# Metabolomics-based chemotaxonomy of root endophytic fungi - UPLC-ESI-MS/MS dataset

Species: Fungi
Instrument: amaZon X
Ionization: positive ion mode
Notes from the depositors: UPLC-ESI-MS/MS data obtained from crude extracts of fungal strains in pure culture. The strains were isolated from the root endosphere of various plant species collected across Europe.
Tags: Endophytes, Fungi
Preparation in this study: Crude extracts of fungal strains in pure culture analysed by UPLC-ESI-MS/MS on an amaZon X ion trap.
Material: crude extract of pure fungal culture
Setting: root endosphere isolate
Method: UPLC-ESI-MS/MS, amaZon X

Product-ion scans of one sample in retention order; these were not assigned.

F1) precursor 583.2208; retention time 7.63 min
303.098 (100), 564.134 (37), 565.157 (35), 566.231 (32), 287.130 (26), 304.094 (26), 302.078 (21), 301.155 (19), 547.235 (18), 317.134 (15), 563.094 (14), 567.208 (14), 543.056 (12), 524.155 (12)

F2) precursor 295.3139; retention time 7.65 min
168.028 (100), 208.068 (86), 207.085 (60), 277.086 (59), 263.136 (39), 224.021 (38), 208.968 (32), 169.028 (31), 275.087 (30), 179.021 (30), 109.144 (30), 276.203 (26), 193.034 (24), 225.066 (23)

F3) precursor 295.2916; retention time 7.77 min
277.161 (100), 275.118 (70), 276.106 (26), 263.024 (25), 215.107 (25), 278.123 (25), 163.066 (25), 151.084 (20), 201.087 (19), 252.960 (19), 183.065 (19), 249.113 (18), 191.004 (17), 257.210 (16)

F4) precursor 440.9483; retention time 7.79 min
421.259 (100), 423.233 (70), 405.241 (49), 422.207 (33), 403.183 (25), 424.273 (16), 353.192 (13), 387.260 (12), 395.268 (12), 263.104 (11), 393.237 (10), 285.146 (10), 281.081 (10), 265.131 (9)

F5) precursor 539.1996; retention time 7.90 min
519.203 (100), 520.204 (82), 523.219 (68), 521.133 (63), 522.197 (40), 494.118 (32), 479.165 (32), 341.086 (29), 528.331 (27), 393.065 (24), 367.027 (19), 481.190 (17), 195.023 (15), 465.103 (15)

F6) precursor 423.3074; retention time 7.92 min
405.195 (100), 403.259 (47), 406.231 (40), 353.127 (36), 404.187 (33), 387.212 (23), 381.160 (22), 267.167 (22), 281.165 (21), 307.177 (18), 265.127 (16), 283.160 (15), 263.132 (14), 325.134 (12)

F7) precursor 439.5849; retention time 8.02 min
285.131 (100), 421.209 (61), 267.153 (47), 284.187 (33), 283.180 (31), 403.231 (30), 422.174 (24), 286.130 (22), 265.188 (17), 423.227 (16), 241.117 (11), 263.131 (11), 405.173 (10), 268.220 (8)

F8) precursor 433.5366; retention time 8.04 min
405.221 (100), 415.152 (92), 416.230 (53), 279.123 (49), 406.220 (33), 277.047 (19), 306.112 (14), 287.071 (13), 413.151 (13), 263.026 (13), 333.293 (13), 414.248 (12), 321.157 (12), 397.246 (12)

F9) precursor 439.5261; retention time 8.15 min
421.227 (100), 267.131 (99), 285.161 (97), 284.160 (54), 283.141 (33), 403.213 (31), 265.109 (27), 422.199 (24), 420.216 (23), 293.155 (20), 268.128 (19), 286.172 (13), 423.268 (13), 266.136 (13)

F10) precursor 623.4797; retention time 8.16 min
443.123 (100), 203.024 (88), 444.255 (51), 605.003 (50), 606.407 (48), 461.292 (31), 614.025 (26), 604.070 (26), 589.286 (24), 501.960 (23), 607.116 (21), 604.319 (20), 420.303 (18), 545.090 (16)

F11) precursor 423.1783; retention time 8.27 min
405.224 (100), 403.192 (96), 404.170 (57), 267.199 (50), 351.095 (45), 369.136 (41), 295.085 (38), 311.044 (37), 293.181 (32), 387.224 (31), 265.217 (28), 406.361 (26), 370.053 (24), 323.022 (24)

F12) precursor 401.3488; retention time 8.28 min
201.048 (100), 329.058 (32), 311.083 (21), 383.113 (20), 183.064 (14), 202.076 (10), 129.037 (8), 255.049 (3), 282.928 (3), 312.015 (3), 364.272 (2), 111.057 (2), 276.076 (2), 299.991 (2)

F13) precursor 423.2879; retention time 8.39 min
405.246 (100), 403.223 (39), 406.204 (36), 353.150 (29), 335.168 (24), 387.180 (20), 269.128 (17), 265.066 (15), 404.247 (15), 377.207 (13), 307.136 (13), 281.155 (13), 299.177 (13), 379.233 (12)

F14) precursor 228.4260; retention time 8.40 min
171.083 (100), 209.122 (79), 208.936 (50), 109.147 (40), 199.204 (23), 169.928 (22), 210.102 (21), 191.093 (16), 198.177 (13), 191.242 (11), 181.021 (7), 192.021 (6)

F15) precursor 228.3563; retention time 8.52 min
171.013 (100), 209.097 (95), 191.061 (37), 167.091 (14), 210.068 (10), 165.145 (8), 149.088 (5), 163.064 (4), 134.988 (3), 207.959 (3), 152.987 (3), 172.046 (2), 211.053 (2), 185.022 (2)

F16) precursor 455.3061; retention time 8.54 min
437.218 (100), 435.191 (55), 436.214 (29), 419.258 (25), 438.236 (23), 417.250 (21), 283.160 (17), 281.091 (14), 263.082 (14), 420.203 (12), 409.256 (12), 279.075 (11), 401.223 (10), 418.210 (9)

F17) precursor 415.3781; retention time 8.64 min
119.089 (100), 295.061 (27), 397.175 (14), 277.031 (12), 133.039 (12), 120.095 (12), 247.001 (8), 127.040 (6), 151.109 (6), 279.071 (6), 117.079 (5), 259.087 (4), 296.045 (3), 398.158 (3)

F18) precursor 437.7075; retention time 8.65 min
303.052 (100), 283.144 (19), 304.035 (18), 421.260 (15), 265.085 (14), 407.148 (13), 285.157 (11), 323.111 (11), 419.100 (10), 267.173 (8), 263.032 (7), 281.035 (6), 171.089 (6), 243.008 (5)

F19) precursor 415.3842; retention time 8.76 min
119.097 (100), 295.053 (27), 277.039 (12), 397.143 (12), 133.065 (11), 120.072 (10), 247.037 (7), 279.119 (7), 127.055 (5), 258.992 (5), 395.184 (5), 117.079 (4), 151.052 (4), 296.091 (3)

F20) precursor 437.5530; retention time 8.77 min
303.003 (100), 283.111 (100), 419.222 (51), 421.233 (48), 284.117 (30), 317.132 (22), 420.209 (22), 304.134 (21), 418.250 (20), 391.211 (19), 255.022 (18), 281.107 (18), 254.135 (17), 265.088 (15)

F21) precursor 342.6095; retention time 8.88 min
186.209 (100), 202.156 (21), 323.068 (16), 325.261 (10), 187.213 (10), 227.068 (10), 240.220 (9), 324.206 (8), 285.037 (7), 218.118 (6), 289.209 (5), 228.741 (5), 247.035 (5), 233.147 (5)

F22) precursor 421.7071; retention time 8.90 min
403.227 (100), 404.224 (30), 265.107 (30), 385.241 (28), 267.106 (23), 405.209 (22), 249.115 (22), 402.247 (19), 223.101 (19), 386.323 (17), 266.149 (16), 387.210 (13), 247.119 (13), 375.157 (11)

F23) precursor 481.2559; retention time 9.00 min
267.140 (100), 421.233 (79), 327.148 (78), 403.206 (32), 463.239 (30), 326.104 (30), 422.253 (21), 328.162 (17), 439.222 (16), 268.131 (16), 419.227 (16), 325.174 (14), 238.100 (13), 285.116 (13)

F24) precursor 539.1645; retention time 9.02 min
521.219 (100), 522.176 (31), 519.243 (17), 477.230 (16), 367.184 (15), 459.219 (9), 349.170 (8), 461.200 (7), 520.231 (6), 523.199 (5), 457.215 (3), 366.108 (3), 478.261 (3), 503.231 (3)

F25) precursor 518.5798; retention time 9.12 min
184.026 (100), 500.262 (94), 501.273 (22), 185.033 (4), 502.219 (3)

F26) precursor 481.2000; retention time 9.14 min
461.229 (100), 421.255 (88), 463.234 (68), 401.223 (54), 267.154 (52), 419.257 (51), 327.173 (44), 462.211 (44), 265.124 (39), 325.199 (36), 437.272 (29), 420.246 (28), 403.215 (23), 422.217 (18)

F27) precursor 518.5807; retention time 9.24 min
500.269 (100), 501.281 (28), 184.026 (27), 502.302 (5)

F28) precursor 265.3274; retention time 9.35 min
167.088 (100), 194.018 (75), 135.099 (65), 121.130 (47), 177.094 (43), 149.092 (42), 191.080 (34), 195.068 (34), 153.096 (29), 155.038 (25), 173.171 (23), 137.057 (23), 107.117 (21), 123.123 (19)

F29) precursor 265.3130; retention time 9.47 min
245.099 (100), 167.019 (75), 194.083 (54), 135.057 (52), 121.107 (51), 195.059 (44), 152.990 (35), 177.154 (32), 191.126 (30), 149.136 (29), 199.135 (29), 229.079 (28), 163.096 (28), 133.066 (26)

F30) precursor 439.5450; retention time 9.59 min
267.151 (100), 285.129 (58), 284.082 (50), 421.213 (44), 283.108 (35), 265.119 (21), 403.224 (19), 422.228 (18), 268.141 (17), 286.190 (9), 241.139 (8), 293.144 (7), 404.185 (7), 266.150 (7)
